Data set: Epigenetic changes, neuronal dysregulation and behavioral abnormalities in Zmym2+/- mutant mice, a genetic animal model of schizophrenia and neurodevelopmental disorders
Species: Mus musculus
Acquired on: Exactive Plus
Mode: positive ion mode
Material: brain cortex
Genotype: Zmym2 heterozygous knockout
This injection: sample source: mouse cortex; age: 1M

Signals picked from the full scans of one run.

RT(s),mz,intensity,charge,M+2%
262,373.295,1.6e5,-,-
262,307.224,1.4e5,1,-
262,356.288,1.1e5,-,-
262,319.284,1.0e5,-,-
262,267.232,1.1e5,-,-
262,239.071,7.2e4,-,-
263,287.221,5.7e5,1,-
263,342.336,3.2e5,1,-
263,460.293,3.4e5,1,-
263,309.203,2.4e5,1,-
263,318.264,2.2e5,1,-
263,337.273,1.1e5,1,-
263,335.164,4.9e5,1,-
263,357.146,4.6e5,1,-
263,380.337,1.8e5,-,-
263,558.306,9.3e4,-,-
263,442.124,1.8e5,-,-
263,323.258,1.1e5,-,-
264,404.337,1.3e5,1,-
264,398.326,1.3e5,-,-
264,355.284,4.0e5,-,-
264,262.216,1.4e5,1,-
264,432.368,8.3e4,-,-
264,520.420,7.5e4,-,-
264,361.222,6.9e5,1,-
264,441.188,4.1e5,1,9
264,273.097,2.7e5,1,-
264,424.363,2.5e5,1,-
264,390.321,2.1e5,1,26
264,400.305,1.8e5,1,-
264,476.394,1.1e5,-,-
264,259.154,1.1e5,-,-
264,269.138,8.4e4,-,-
265,504.320,3.8e5,1,-
265,502.374,2.4e5,1,-
265,444.331,2.1e5,1,-
265,827.440,1.1e5,1,-
265,319.224,7.9e4,-,-
265,461.285,6.3e5,1,7
265,488.358,2.3e5,1,-
265,620.436,1.2e5,1,-
265,420.259,7.2e4,-,-
265,324.287,5.6e5,1,-
265,546.400,2.7e5,1,-
265,548.346,1.7e5,1,-
265,576.410,1.7e5,1,-
265,279.231,1.2e5,1,-
265,688.535,1.1e5,1,-
265,678.478,9.4e4,1,-
265,468.389,2.9e5,1,-
265,590.426,2.2e5,1,-
265,363.219,2.0e5,-,-
265,468.308,2.0e5,1,-
265,532.384,2.0e5,-,-
265,634.452,1.5e5,1,-
265,512.395,8.6e4,1,-
265,394.329,7.7e4,-,-
266,298.081,9.0e4,-,-
266,303.231,1.7e5,1,-
266,386.326,1.4e5,-,-
266,396.241,2.0e5,-,-
266,394.258,1.2e5,-,-
266,281.051,9.5e4,-,-
266,399.214,7.9e4,-,-
266,512.415,1.3e5,1,-
266,377.232,9.5e4,-,-
267,592.372,1.0e5,1,-
267,326.378,2.6e5,1,-
267,302.269,2.0e5,-,-
267,314.269,9.8e4,-,-
267,323.219,8.0e4,-,-
268,556.442,1.0e5,1,-
268,281.211,1.1e5,-,-
268,311.219,1.0e5,-,-
268,401.229,1.1e5,-,-
269,514.280,3.5e5,1,10
269,338.266,1.6e5,1,-
269,242.284,1.3e5,-,-
269,455.384,1.0e5,-,-
269,519.235,7.6e4,-,-
269,442.352,2.2e5,1,-
269,324.251,1.8e5,-,-
269,325.273,1.5e5,1,-
269,321.203,2.0e5,1,-
269,381.299,1.0e5,1,-
270,339.157,1.5e5,1,-
270,383.140,1.1e5,1,-
270,330.264,7.2e4,-,-
270,402.358,6.7e5,1,-
271,357.300,1.1e5,-,-
271,269.295,1.1e5,1,-
271,371.101,4.4e5,1,15
271,420.154,3.5e5,1,15
271,298.081,2.0e5,-,-
271,299.079,1.6e5,-,-
271,621.303,1.3e5,1,-
271,361.273,1.2e5,1,-
271,406.138,8.2e4,-,-
271,299.061,7.8e4,-,-
271,603.292,7.4e4,-,-
